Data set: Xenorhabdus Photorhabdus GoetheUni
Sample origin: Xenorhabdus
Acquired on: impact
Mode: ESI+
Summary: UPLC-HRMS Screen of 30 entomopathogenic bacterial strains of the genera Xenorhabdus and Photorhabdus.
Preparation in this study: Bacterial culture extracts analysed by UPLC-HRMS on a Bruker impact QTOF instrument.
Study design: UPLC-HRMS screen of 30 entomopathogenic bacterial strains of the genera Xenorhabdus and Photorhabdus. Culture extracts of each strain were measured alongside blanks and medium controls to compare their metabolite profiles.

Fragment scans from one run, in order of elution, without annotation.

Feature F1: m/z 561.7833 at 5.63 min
#m/z;RA
136.0742;27
217.1335;18
230.1132;100
235.1437;40
245.1279;15
263.1388;31
337.2225;11
346.1605;11
360.1912;32
365.2178;12
430.7180;76
431.2197;31
431.7210;12
561.7839;17

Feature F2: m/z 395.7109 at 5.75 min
#m/z;RA
116.0690;31
120.0791;44
136.0746;60
155.0813;26
185.1640;20
197.1278;13
217.1339;35
229.1545;100
233.1282;32
245.1278;51
261.1231;36
302.1494;14
318.1438;20
391.1969;12

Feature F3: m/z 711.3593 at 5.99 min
#m/z;RA
116.0694;16
186.1234;19
215.1381;15
229.1551;18
230.1132;28
244.1285;18
323.1697;17
331.1606;14
428.2150;100
429.2165;26
575.2781;13
600.8344;14
617.3308;13
709.3729;17

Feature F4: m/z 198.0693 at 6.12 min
#m/z;RA
98.0580;63
128.9497;22
129.0578;23
130.0645;30
135.0440;33
140.0466;21
141.0585;20
154.0631;41
155.0705;25
169.0762;29
169.1358;22
181.0753;100
182.0838;50
183.0857;23

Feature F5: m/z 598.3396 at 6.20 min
#m/z;RA
116.0688;26
120.0784;18
170.0806;24
200.1395;22
215.1373;18
229.1532;55
230.1131;44
244.1287;100
245.1136;93
326.2073;52
327.2099;19
330.1665;60
500.7614;27
594.3238;22

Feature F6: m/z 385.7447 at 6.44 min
#m/z;RA
120.0794;100
121.0819;8
132.0999;37
171.1488;56
172.1153;13
184.1385;31
188.1416;10
195.1124;21
197.1280;30
199.1438;62
217.1335;14
298.2117;20
342.1811;14
347.1768;9

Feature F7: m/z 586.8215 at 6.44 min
#m/z;RA
116.0686;25
120.0794;25
136.0753;12
155.0802;13
183.1489;21
219.1134;13
229.1538;43
230.1578;15
236.1396;41
245.1122;32
264.1341;21
326.2064;100
327.2086;11
342.1839;11

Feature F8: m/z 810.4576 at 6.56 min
#m/z;RA
116.0692;5
197.1292;8
200.1393;9
215.1379;7
229.1554;12
230.1143;8
244.1288;16
245.1158;6
263.1387;34
264.1390;9
360.1916;100
361.1958;20
383.2278;9
808.4222;24

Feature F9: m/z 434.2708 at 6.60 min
#m/z;RA
116.0688;17
120.0787;30
132.1009;41
133.0833;14
197.1290;33
217.1346;14
247.1651;23
279.1673;18
295.1891;79
295.6867;16
296.1953;60
394.6992;11
395.2644;100
396.2649;11

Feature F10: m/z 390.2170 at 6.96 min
#m/z;RA
129.1007;16
130.0639;35
131.0663;13
135.0237;14
144.0795;15
149.0230;63
157.0820;100
190.0966;43
216.0084;18
241.1325;39
254.1151;14
262.2495;13
281.1516;17
390.2161;37

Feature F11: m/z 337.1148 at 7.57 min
#m/z;RA
130.0652;64
131.0677;66
144.0440;39
154.1057;45
158.0566;79
174.0527;55
176.0679;100
181.1220;42
184.0334;37
184.1340;48
202.0481;69
203.0552;64
231.1214;37
233.0116;39

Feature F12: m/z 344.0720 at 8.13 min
#m/z;RA
99.0756;12
130.0639;83
132.0423;48
155.0595;12
159.0631;19
182.0946;14
184.1300;13
197.0014;14
198.1483;18
214.1202;19
226.1437;14
240.2319;100
241.2332;18
270.0107;13
